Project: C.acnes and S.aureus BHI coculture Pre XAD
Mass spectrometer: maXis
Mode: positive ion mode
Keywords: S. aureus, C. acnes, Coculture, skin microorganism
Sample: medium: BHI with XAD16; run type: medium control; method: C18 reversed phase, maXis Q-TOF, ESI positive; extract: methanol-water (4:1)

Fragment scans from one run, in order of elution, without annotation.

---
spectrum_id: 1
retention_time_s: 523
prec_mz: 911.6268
mass_to_charge: [156.0249, 173.0982, 178.1212, 194.0554, 211.1429, 217.1276, 230.1136, 261.1795, 316.1941, 355.1696, 388.1620, 428.2076, 453.3257, 461.2166, 467.2334, 553.2607, 584.3785, 617.3930, 636.2297, 655.3912, 911.6276]
height: [3, 3, 3, 3, 3, 3, 3, 3, 3, 3, 3, 3, 3, 3, 3, 5, 4, 3, 3, 3, 100]

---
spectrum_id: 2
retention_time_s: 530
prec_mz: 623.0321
mass_to_charge: [125.9918, 204.9758, 269.9387, 287.9497, 289.9437, 290.9292, 291.9378, 292.9258, 331.9556, 333.9500, 349.9677, 351.9595, 353.9548, 373.9661, 393.9711, 395.9676, 413.9773, 415.9732, 455.9893, 457.9831, 475.9942, 477.9899, 478.9858, 540.0074, 541.0101, 558.0189, 559.0166, 623.0319]
height: [4, 4, 4, 5, 7, 3, 4, 4, 12, 5, 4, 10, 5, 5, 24, 6, 15, 14, 21, 8, 24, 37, 4, 100, 12, 32, 4, 89]

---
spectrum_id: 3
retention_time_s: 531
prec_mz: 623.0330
mass_to_charge: [287.9462, 289.9435, 290.9293, 291.9394, 331.9554, 333.9474, 351.9601, 352.9430, 353.9573, 354.9395, 373.9633, 393.9699, 395.9680, 413.9757, 415.9725, 455.9867, 457.9809, 475.9940, 477.9900, 478.9868, 540.0059, 541.0065, 558.0182, 559.0209, 623.0319]
height: [6, 5, 4, 4, 10, 4, 7, 4, 4, 5, 5, 21, 4, 13, 13, 22, 7, 20, 40, 4, 93, 10, 29, 6, 100]

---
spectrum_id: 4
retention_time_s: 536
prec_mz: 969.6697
mass_to_charge: [166.9139, 194.1477, 229.1608, 231.0984, 266.1711, 303.0673, 324.8642, 392.1981, 416.0503, 438.2748, 447.4135, 522.3901, 538.3485, 663.3327, 670.3249, 967.4221, 969.6676]
height: [4, 4, 4, 4, 4, 4, 4, 4, 4, 4, 4, 4, 5, 4, 4, 4, 100]

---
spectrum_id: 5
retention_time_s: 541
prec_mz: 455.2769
mass_to_charge: [107.0572, 131.0480, 139.0824, 143.0344, 149.0943, 151.0805, 155.0515, 180.1401, 181.1162, 187.1691, 190.1248, 191.0554, 193.1256, 224.1378, 226.1402, 236.1650, 239.1501, 260.1567, 261.0693, 293.1025, 296.1633, 346.0953, 369.1251, 455.2764]
height: [1, 1, 2, 2, 1, 1, 2, 2, 2, 2, 1, 2, 1, 2, 2, 2, 1, 1, 2, 2, 2, 1, 11, 100]

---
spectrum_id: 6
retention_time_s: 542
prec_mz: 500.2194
mass_to_charge: [132.1017, 137.0589, 166.0774, 181.0996, 261.0701, 279.0808, 292.1646, 369.1250, 370.1292, 410.1651, 485.3136]
height: [13, 3, 4, 5, 5, 3, 2, 100, 15, 2, 2]

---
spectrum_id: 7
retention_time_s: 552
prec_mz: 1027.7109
mass_to_charge: [115.1093, 117.0905, 134.0981, 263.1454, 295.1698, 297.1741, 317.9946, 355.1588, 359.2063, 428.2049, 505.2358, 515.2864, 519.2342, 562.3035, 577.4623, 583.3116, 633.1191, 781.4612, 827.4281, 828.4229, 1025.6886, 1027.7126]
height: [3, 5, 3, 4, 3, 3, 4, 3, 3, 3, 4, 6, 3, 3, 3, 4, 3, 4, 10, 5, 5, 100]

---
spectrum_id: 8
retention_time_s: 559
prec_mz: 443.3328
mass_to_charge: [109.1041, 135.1220, 149.1307, 157.1358, 165.0690, 185.0685, 196.1969, 203.0547, 227.0800, 246.1107, 252.1223, 266.1295, 267.1336, 278.9300, 292.1074, 301.0791, 310.1161, 310.2141, 383.1340, 441.3094, 443.3340]
height: [5, 3, 4, 4, 4, 9, 3, 4, 3, 3, 3, 14, 8, 3, 4, 3, 6, 4, 5, 4, 100]

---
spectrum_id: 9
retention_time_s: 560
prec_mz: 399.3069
mass_to_charge: [96.0927, 109.1021, 120.0796, 121.1003, 126.0442, 126.0951, 133.0442, 133.9732, 136.0636, 149.0578, 159.0920, 167.1862, 180.1069, 194.1026, 213.0771, 229.1320, 263.0998, 291.1730, 336.2282, 353.2152, 397.2338]
height: [34, 41, 26, 31, 31, 36, 29, 27, 26, 27, 29, 26, 26, 28, 26, 26, 30, 43, 45, 30, 100]

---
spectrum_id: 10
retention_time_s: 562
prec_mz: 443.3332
mass_to_charge: [111.0826, 147.0717, 174.0128, 181.1453, 185.0746, 205.1270, 213.0654, 244.2395, 247.0697, 261.1323, 266.1346, 267.1341, 292.1088, 310.1192, 324.3243, 443.3319]
height: [3, 3, 3, 3, 4, 3, 4, 3, 3, 3, 6, 4, 4, 15, 3, 100]

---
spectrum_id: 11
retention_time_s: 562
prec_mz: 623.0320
mass_to_charge: [269.9378, 287.9485, 289.9440, 290.9285, 291.9363, 329.9607, 331.9551, 333.9520, 349.9613, 351.9590, 353.9562, 393.9708, 395.9658, 413.9772, 415.9735, 455.9877, 457.9846, 475.9940, 477.9899, 540.0062, 541.0097, 558.0154, 623.0325]
height: [4, 5, 7, 5, 3, 4, 12, 4, 4, 10, 5, 23, 3, 18, 14, 19, 6, 22, 33, 100, 12, 32, 93]

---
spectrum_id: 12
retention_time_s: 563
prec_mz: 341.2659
mass_to_charge: [95.0872, 97.0666, 112.0872, 123.1215, 145.0623, 174.0955, 181.1086, 183.0755, 193.0939, 209.0748, 219.0895, 222.1002, 296.1504, 325.1737, 341.2653]
height: [7, 5, 5, 5, 18, 4, 4, 5, 5, 6, 4, 4, 4, 5, 100]

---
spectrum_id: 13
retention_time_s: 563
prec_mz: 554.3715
mass_to_charge: [95.0864, 109.1043, 117.0915, 133.0824, 137.0469, 168.1389, 174.1480, 175.1344, 177.1161, 223.0673, 227.0841, 256.1572, 282.2858, 299.1023, 299.2594, 313.1972, 313.2784, 326.2161, 355.0665, 371.2515, 389.2467, 390.2535, 429.2757, 447.2887, 448.2986, 551.6414, 552.5289, 554.3695]
height: [6, 5, 18, 6, 6, 7, 6, 10, 9, 6, 8, 6, 5, 6, 9, 5, 14, 5, 5, 5, 10, 5, 5, 7, 6, 7, 5, 100]

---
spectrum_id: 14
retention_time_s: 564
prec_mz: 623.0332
mass_to_charge: [125.9919, 287.9468, 289.9440, 291.9395, 292.9232, 331.9546, 333.9480, 349.9660, 351.9611, 352.9458, 353.9555, 393.9706, 395.9659, 413.9766, 415.9730, 455.9875, 457.9843, 475.9944, 477.9900, 540.0062, 541.0068, 558.0166, 623.0326]
height: [5, 5, 6, 5, 4, 11, 4, 4, 10, 4, 4, 21, 5, 14, 14, 18, 6, 22, 38, 97, 11, 34, 100]

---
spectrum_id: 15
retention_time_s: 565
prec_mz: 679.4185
mass_to_charge: [135.1182, 211.1399, 236.1303, 241.1091, 244.1229, 260.1680, 263.1347, 265.1667, 265.2639, 267.1233, 306.1637, 311.1639, 323.1819, 325.1894, 332.1888, 379.2459, 401.2290, 407.2086, 448.2509, 465.2534, 515.2838, 516.2834, 581.2298, 627.2372, 676.4014, 677.3357, 677.4227, 679.4210]
height: [1, 1, 1, 1, 1, 1, 2, 2, 1, 2, 4, 2, 2, 1, 1, 1, 1, 1, 1, 1, 11, 4, 1, 1, 4, 10, 6, 100]

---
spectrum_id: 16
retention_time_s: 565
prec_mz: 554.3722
mass_to_charge: [117.0665, 117.0939, 176.1377, 195.1004, 213.1272, 223.0582, 223.0962, 233.1748, 245.1115, 271.1439, 271.2241, 275.9564, 291.2155, 304.1872, 313.1987, 326.2321, 327.2097, 387.2261, 389.2460, 447.2915, 505.3338, 505.3671, 545.3954, 551.5067, 551.6309, 552.3593, 552.6440, 554.3740]
height: [4, 7, 5, 9, 5, 5, 5, 17, 12, 6, 4, 7, 7, 6, 11, 5, 7, 6, 14, 10, 8, 5, 6, 5, 11, 6, 12, 100]

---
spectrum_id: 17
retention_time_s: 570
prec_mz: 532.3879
mass_to_charge: [115.0781, 118.0835, 119.0863, 121.0697, 133.0658, 163.1002, 171.0753, 182.0762, 195.1031, 197.0931, 207.1089, 215.1449, 219.1392, 229.1587, 231.1609, 307.1002, 321.2455, 329.1024, 332.1527, 342.2094, 392.2131, 401.1271, 469.1155, 475.3386, 489.2723, 513.1826, 530.3320, 532.3867]
height: [15, 16, 57, 27, 18, 14, 14, 20, 14, 15, 21, 15, 15, 24, 14, 14, 14, 15, 14, 15, 27, 14, 14, 15, 49, 17, 14, 100]

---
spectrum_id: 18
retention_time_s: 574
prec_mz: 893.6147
mass_to_charge: [167.1074, 178.0881, 183.1490, 215.1633, 230.1366, 244.1305, 383.2323, 585.3819, 686.2935, 693.2432, 893.6141]
height: [2, 2, 2, 2, 2, 3, 2, 2, 2, 3, 100]

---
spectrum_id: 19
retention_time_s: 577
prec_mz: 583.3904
mass_to_charge: [117.0916, 175.1367, 180.1049, 221.0918, 228.1285, 232.1336, 262.1562, 282.2681, 311.1525, 313.1916, 326.2232, 331.2027, 353.2125, 363.2617, 381.2741, 389.2582, 391.2635, 410.2653, 421.2528, 422.2604, 427.2503, 487.2138, 526.3716, 538.2550, 558.0127, 581.3849, 581.4275, 583.3906]
height: [18, 12, 7, 7, 6, 6, 6, 6, 8, 7, 6, 6, 6, 8, 7, 9, 7, 8, 27, 13, 19, 6, 8, 6, 45, 7, 7, 100]

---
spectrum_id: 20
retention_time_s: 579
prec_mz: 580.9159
mass_to_charge: [115.0761, 117.0917, 175.1325, 176.1352, 197.1227, 215.1383, 233.1769, 255.1551, 279.2053, 282.2839, 291.2152, 313.1950, 325.2092, 331.2108, 363.2518, 371.2437, 389.2495, 390.2577, 423.2819, 447.3018, 505.3274, 521.3682, 521.3957, 563.3738, 565.3595, 578.4804, 579.2479, 579.3664]
height: [37, 100, 89, 33, 33, 27, 52, 33, 27, 29, 41, 35, 44, 41, 28, 30, 59, 33, 25, 48, 52, 34, 45, 64, 26, 30, 27, 28]

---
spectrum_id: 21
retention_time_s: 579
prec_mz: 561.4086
mass_to_charge: [115.0764, 117.0908, 141.1292, 157.1180, 166.0859, 175.1348, 176.1362, 213.1621, 223.0666, 229.1550, 233.1724, 251.0638, 281.2943, 282.2761, 291.2133, 299.3046, 301.0672, 309.3213, 310.3015, 327.3325, 344.1683, 357.0649, 365.2518, 519.1931, 559.1326, 559.3566, 559.4025, 559.5132]
height: [12, 22, 16, 9, 10, 28, 7, 7, 7, 15, 11, 7, 7, 19, 9, 10, 11, 6, 20, 10, 9, 8, 7, 7, 100, 7, 10, 26]

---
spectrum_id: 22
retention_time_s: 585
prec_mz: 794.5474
mass_to_charge: [130.0817, 132.1020, 133.0881, 134.0756, 136.0610, 177.0935, 227.1176, 244.1225, 371.1762, 439.2054, 440.2001, 495.2641, 496.2652, 497.2716, 500.8463, 551.3285, 552.3292, 553.3389, 597.8627, 607.3946, 608.3976, 609.3972, 663.4551, 664.4571, 665.4676, 666.4585, 753.3630, 755.3557]
height: [3, 29, 2, 2, 7, 3, 2, 3, 2, 14, 5, 66, 22, 3, 2, 81, 32, 6, 3, 100, 42, 9, 54, 26, 12, 3, 2, 3]

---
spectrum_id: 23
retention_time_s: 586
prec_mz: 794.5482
mass_to_charge: [132.1016, 136.0622, 244.1281, 439.2073, 495.2664, 496.2700, 497.2667, 551.3262, 552.3320, 553.3329, 607.3920, 608.3970, 609.3993, 663.4539, 664.4564, 665.4626, 753.3694]
height: [15, 3, 3, 10, 72, 18, 3, 93, 30, 8, 100, 36, 9, 62, 31, 6, 2]

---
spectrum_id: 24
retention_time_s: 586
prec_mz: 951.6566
mass_to_charge: [108.9987, 146.0540, 157.1228, 241.1558, 252.1031, 253.1345, 287.0914, 287.1270, 288.1443, 292.1218, 294.2153, 389.9998, 465.2031, 685.4275, 949.6359, 951.6576]
height: [1, 1, 3, 1, 1, 1, 2, 2, 1, 1, 3, 1, 2, 3, 2, 100]

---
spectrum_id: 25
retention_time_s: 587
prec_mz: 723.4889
mass_to_charge: [439.2020, 440.2029, 495.2646, 496.2666, 497.2694, 551.3257, 552.3298, 553.3295, 607.3875, 608.3923, 609.3940, 663.4514, 664.4538, 665.4530, 685.4318, 686.4359]
height: [9, 2, 51, 15, 3, 47, 18, 3, 34, 14, 4, 17, 10, 3, 100, 25]

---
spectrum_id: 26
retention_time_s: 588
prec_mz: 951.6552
mass_to_charge: [99.0808, 157.1218, 158.1221, 158.9121, 166.0990, 247.1076, 255.1529, 263.1321, 278.1389, 285.1264, 287.1433, 289.1049, 289.1771, 291.1282, 331.2240, 341.1972, 552.1880, 595.2253, 663.4840, 685.4266, 686.4227, 951.6575]
height: [1, 4, 2, 2, 2, 1, 1, 1, 1, 2, 1, 1, 1, 1, 1, 1, 1, 1, 1, 3, 2, 100]

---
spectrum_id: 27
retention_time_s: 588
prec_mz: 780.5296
mass_to_charge: [116.0698, 118.0848, 120.1021, 439.2056, 440.2118, 495.2652, 496.2717, 497.2584, 551.3278, 552.3307, 553.3354, 607.3885, 608.3904, 609.4027, 663.4547, 664.4549, 665.4709, 719.4290]
height: [5, 15, 4, 11, 4, 69, 20, 3, 100, 41, 10, 82, 30, 8, 55, 22, 4, 3]

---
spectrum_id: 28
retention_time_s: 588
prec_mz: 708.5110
mass_to_charge: [147.0975, 230.0551, 237.1106, 244.1295, 245.1298, 288.1668, 330.1618, 351.2023, 366.2011, 383.1433, 431.2553, 439.2019, 485.1316, 495.2670, 496.2698, 497.2726, 522.1248, 551.3301, 552.3274, 607.3899, 608.3971, 609.3923, 649.3984, 651.4067, 663.4550, 664.4510, 665.4462, 708.5046]
height: [5, 4, 4, 49, 6, 4, 5, 6, 8, 8, 6, 21, 4, 95, 31, 6, 5, 100, 38, 80, 48, 12, 6, 5, 49, 26, 6, 4]

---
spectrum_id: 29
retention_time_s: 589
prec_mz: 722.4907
mass_to_charge: [439.2024, 440.2027, 495.2636, 496.2678, 497.2734, 551.3262, 552.3293, 553.3322, 607.3883, 608.3920, 609.3947, 663.4537, 664.4581, 665.4584, 685.4321, 686.4332]
height: [17, 4, 84, 26, 4, 89, 33, 6, 74, 26, 5, 36, 16, 3, 100, 5]

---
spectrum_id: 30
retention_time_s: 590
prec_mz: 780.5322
mass_to_charge: [116.0719, 117.0720, 118.0880, 118.1241, 120.1014, 122.0952, 378.1869, 383.1411, 439.2004, 440.1989, 495.2644, 496.2685, 497.2738, 551.3273, 552.3322, 553.3392, 554.3324, 607.3909, 608.3929, 609.3996, 610.3917, 663.4535, 664.4545, 665.4639]
height: [7, 2, 15, 2, 4, 3, 3, 3, 13, 5, 67, 24, 5, 100, 34, 8, 2, 83, 36, 10, 2, 57, 29, 11]

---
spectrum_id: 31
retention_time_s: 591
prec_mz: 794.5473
mass_to_charge: [132.1018, 136.0613, 439.2052, 440.2088, 495.2657, 496.2701, 497.2718, 551.3285, 552.3316, 553.3347, 607.3898, 608.3920, 609.4008, 663.4525, 664.4570, 665.4610]
height: [20, 3, 11, 4, 73, 23, 6, 100, 42, 5, 98, 42, 9, 78, 35, 9]

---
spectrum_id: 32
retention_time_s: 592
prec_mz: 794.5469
mass_to_charge: [132.1019, 439.2023, 440.2056, 495.2673, 496.2714, 497.2735, 551.3312, 552.3320, 553.3336, 607.3941, 608.3972, 609.3954, 663.4567, 664.4617, 665.4646]
height: [24, 10, 3, 76, 23, 5, 100, 34, 6, 94, 39, 9, 53, 29, 5]

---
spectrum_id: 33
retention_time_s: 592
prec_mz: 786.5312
mass_to_charge: [105.0701, 122.0955, 123.0919, 124.0392, 124.0869, 125.0834, 126.0716, 439.2032, 495.2663, 496.2657, 497.2692, 551.3237, 552.3306, 553.3370, 607.3872, 608.3903, 609.3885, 663.4569, 664.4527, 665.4603]
height: [5, 4, 3, 3, 100, 21, 4, 3, 14, 11, 3, 20, 10, 4, 20, 7, 3, 12, 5, 3]

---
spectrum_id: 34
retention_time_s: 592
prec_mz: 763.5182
mass_to_charge: [98.0717, 101.0713, 101.1054, 102.0929, 103.0930, 103.1212, 104.0700, 211.1430, 217.1344, 229.1051, 316.1380, 411.1977, 439.2100, 447.2315, 495.2678, 496.2610, 497.2791, 551.3264, 552.3329, 559.4235, 607.3965, 608.3922, 663.4631, 664.4746]
height: [6, 100, 4, 30, 4, 5, 4, 3, 5, 3, 3, 3, 3, 3, 10, 5, 3, 25, 7, 3, 16, 3, 9, 5]

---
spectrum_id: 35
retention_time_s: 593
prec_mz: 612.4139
mass_to_charge: [115.0779, 117.0919, 175.1296, 230.1204, 233.1739, 234.1864, 244.1581, 255.1580, 291.1895, 294.1327, 308.1562, 313.2022, 331.2099, 332.2149, 355.0706, 371.2367, 387.2350, 389.2529, 391.2897, 442.2826, 447.2971, 448.2906, 505.3329, 506.3350, 546.3826, 564.3771, 609.3075, 612.4167]
height: [11, 17, 20, 5, 28, 11, 5, 7, 6, 8, 11, 19, 8, 5, 7, 7, 6, 19, 6, 10, 11, 14, 6, 5, 6, 6, 6, 100]

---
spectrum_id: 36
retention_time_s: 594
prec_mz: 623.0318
mass_to_charge: [269.9355, 287.9496, 289.9428, 291.9386, 329.9604, 331.9554, 333.9496, 351.9608, 353.9567, 393.9699, 395.9648, 413.9778, 415.9732, 455.9861, 457.9821, 475.9926, 477.9898, 478.9905, 540.0062, 541.0061, 558.0176, 623.0314]
height: [4, 4, 6, 4, 5, 8, 4, 7, 4, 18, 4, 14, 13, 20, 5, 20, 39, 6, 100, 13, 32, 92]

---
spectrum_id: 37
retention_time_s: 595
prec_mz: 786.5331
mass_to_charge: [122.0966, 124.0867, 125.0824, 126.0729, 439.2005, 495.2659, 496.2711, 551.3253, 552.3278, 553.3350, 607.3912, 608.3937, 609.3991, 663.4502, 664.4542]
height: [3, 100, 25, 2, 3, 20, 5, 24, 8, 3, 17, 9, 4, 8, 5]

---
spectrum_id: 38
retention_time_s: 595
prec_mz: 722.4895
mass_to_charge: [383.1395, 439.2010, 440.2041, 495.2640, 496.2668, 497.2705, 551.3267, 552.3299, 553.3323, 607.3885, 608.3923, 609.3960, 663.4512, 664.4523, 665.4540, 685.4323, 686.4374]
height: [3, 18, 5, 96, 28, 4, 100, 33, 6, 75, 29, 6, 35, 16, 3, 80, 5]

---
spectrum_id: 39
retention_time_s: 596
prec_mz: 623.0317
mass_to_charge: [269.9364, 289.9439, 290.9242, 291.9370, 329.9558, 331.9544, 333.9487, 351.9567, 353.9556, 373.9645, 393.9691, 395.9663, 413.9744, 415.9712, 455.9865, 457.9814, 475.9909, 477.9894, 540.0052, 541.0092, 558.0168, 559.0170, 623.0312]
height: [4, 6, 5, 5, 4, 11, 4, 9, 5, 5, 21, 4, 11, 16, 16, 5, 21, 39, 100, 12, 28, 4, 96]

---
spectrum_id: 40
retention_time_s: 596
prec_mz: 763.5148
mass_to_charge: [97.0783, 98.0716, 100.0830, 101.0706, 101.1093, 102.0724, 102.0923, 102.1280, 103.0922, 103.1255, 104.0714, 127.0887, 219.1074, 229.1540, 328.1282, 365.2196, 439.2021, 440.2005, 495.2621, 496.2663, 551.3209, 552.3292, 589.3876, 607.3910, 608.3914, 663.4586, 664.4456]
height: [4, 12, 2, 100, 5, 8, 30, 4, 5, 7, 4, 3, 2, 3, 2, 2, 4, 2, 16, 4, 16, 5, 3, 17, 4, 6, 2]

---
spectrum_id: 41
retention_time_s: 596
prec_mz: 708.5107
mass_to_charge: [137.0996, 169.1373, 213.1598, 217.1109, 229.1604, 242.1686, 244.1280, 269.0614, 315.2224, 366.2074, 383.1422, 407.1993, 439.2049, 440.2160, 441.2246, 495.2656, 496.2704, 551.3300, 552.3325, 553.3364, 607.3912, 608.3953, 663.4500, 664.4633, 665.4611, 705.4981, 706.5209, 708.5182]
height: [4, 7, 4, 3, 3, 4, 14, 3, 3, 3, 6, 3, 21, 4, 3, 96, 25, 100, 48, 10, 73, 37, 39, 15, 9, 4, 7, 6]

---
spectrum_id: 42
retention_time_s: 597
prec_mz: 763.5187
mass_to_charge: [97.0385, 98.0717, 99.0633, 101.0706, 101.1056, 102.0925, 103.1134, 104.0661, 159.1414, 210.1210, 245.1324, 268.1736, 439.2048, 456.2165, 495.2605, 496.2768, 551.3279, 552.3241, 607.3892, 608.3879, 663.4506, 664.4576, 761.5181]
height: [3, 5, 3, 100, 2, 16, 2, 3, 2, 2, 2, 3, 3, 2, 13, 3, 13, 5, 14, 2, 9, 6, 2]

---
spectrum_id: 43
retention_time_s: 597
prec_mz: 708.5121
mass_to_charge: [124.0936, 147.0712, 199.1059, 203.1103, 207.1280, 221.1226, 229.1504, 244.1269, 246.1283, 332.1537, 357.0888, 439.1983, 440.2041, 483.7737, 495.2606, 496.2703, 497.2668, 551.3239, 552.3333, 553.3292, 554.3335, 607.3862, 608.3929, 609.3920, 663.4458, 664.4551, 665.4449, 687.4456]
height: [4, 5, 4, 4, 3, 3, 4, 26, 4, 5, 3, 19, 9, 3, 95, 35, 4, 100, 36, 9, 3, 77, 31, 7, 50, 24, 9, 4]

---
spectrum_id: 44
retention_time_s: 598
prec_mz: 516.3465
mass_to_charge: [99.0784, 117.0919, 118.0869, 120.0786, 123.1161, 133.1003, 157.1249, 173.0794, 202.0459, 213.0717, 227.1001, 257.0561, 258.0255, 291.0741, 292.0952, 347.1408, 403.2034, 404.2078, 428.2784, 429.2846, 459.2625, 459.3482, 460.2745, 461.3916, 485.3123, 489.3461, 513.5309, 516.3433]
height: [3, 3, 4, 3, 4, 4, 28, 4, 3, 3, 3, 4, 4, 5, 4, 38, 100, 27, 4, 10, 51, 4, 8, 3, 4, 3, 4, 86]

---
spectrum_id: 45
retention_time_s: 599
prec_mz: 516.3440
mass_to_charge: [123.0135, 133.0632, 157.1225, 164.1117, 166.0500, 197.1159, 215.1656, 231.1623, 245.1094, 256.0719, 303.1471, 313.2023, 328.9807, 331.2045, 333.0745, 347.1386, 348.1380, 350.2757, 371.2379, 403.2033, 404.2098, 411.2768, 447.2851, 459.2670, 460.2610, 474.1895, 513.4020, 516.3444]
height: [3, 5, 7, 3, 3, 4, 5, 3, 3, 3, 3, 3, 3, 3, 3, 22, 5, 3, 7, 69, 16, 3, 4, 18, 5, 4, 3, 100]

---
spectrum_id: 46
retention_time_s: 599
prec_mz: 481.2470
mass_to_charge: [113.0967, 155.1441, 194.0656, 205.1297, 275.0866, 310.0985, 377.1540, 425.1891, 434.2029, 464.1700, 479.2488, 479.3446, 481.2485]
height: [5, 5, 4, 4, 9, 6, 4, 17, 10, 5, 6, 7, 100]

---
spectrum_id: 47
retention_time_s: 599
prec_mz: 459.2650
mass_to_charge: [109.0976, 137.0595, 147.1161, 156.1012, 158.0634, 164.1152, 227.0156, 242.1273, 255.1667, 261.1353, 276.1630, 291.0767, 292.0805, 299.0567, 300.1480, 347.1406, 348.1360, 349.1560, 403.1996, 404.2018, 457.3474]
height: [5, 5, 16, 5, 6, 5, 7, 5, 9, 5, 6, 100, 23, 5, 5, 93, 19, 10, 36, 14, 28]

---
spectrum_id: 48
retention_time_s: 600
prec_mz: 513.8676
mass_to_charge: [117.0928, 133.1020, 145.1035, 157.1219, 190.1633, 193.0429, 212.0561, 215.1627, 283.2652, 284.2571, 291.1575, 295.1863, 369.2227, 371.2410, 372.2377, 384.2760, 417.3418, 429.2805, 447.2949, 449.3341, 469.3223, 470.2200, 495.8133, 506.3268, 511.3525, 511.4004, 512.2739]
height: [19, 13, 13, 100, 15, 13, 12, 16, 14, 14, 14, 19, 13, 21, 15, 13, 13, 69, 28, 13, 12, 12, 16, 13, 16, 20, 15]

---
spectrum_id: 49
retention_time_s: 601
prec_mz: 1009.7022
mass_to_charge: [115.0721, 116.0813, 256.1276, 328.1299, 335.1997, 342.1064, 349.1637, 562.2598, 1009.6984]
height: [2, 2, 2, 3, 3, 2, 3, 2, 100]

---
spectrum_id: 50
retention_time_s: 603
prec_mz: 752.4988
mass_to_charge: [118.0832, 163.0751, 163.1087, 167.0516, 192.0686, 229.1567, 283.2709, 364.1949, 396.1910, 439.1959, 440.2171, 441.2182, 471.2234, 495.2682, 496.2705, 551.3242, 552.3250, 552.4785, 607.3889, 608.3959, 609.3895, 663.4446, 664.4520, 665.4572, 685.4383, 686.4306, 703.4157, 749.5178]
height: [6, 6, 5, 6, 5, 5, 6, 6, 5, 10, 13, 6, 7, 87, 35, 100, 43, 5, 96, 35, 7, 72, 25, 6, 33, 17, 6, 8]

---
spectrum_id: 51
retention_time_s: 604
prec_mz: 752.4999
mass_to_charge: [128.0823, 185.1652, 229.1554, 245.1232, 257.1196, 349.2721, 350.9884, 423.3242, 439.2076, 495.2645, 496.2727, 548.2521, 551.3304, 552.3340, 553.3367, 567.2435, 607.3929, 608.3988, 609.3889, 663.4623, 664.4562, 665.4678, 685.4413, 686.4312, 750.5187]
height: [6, 5, 5, 4, 5, 5, 4, 5, 9, 88, 29, 6, 100, 35, 10, 5, 61, 39, 13, 41, 15, 12, 16, 6, 6]
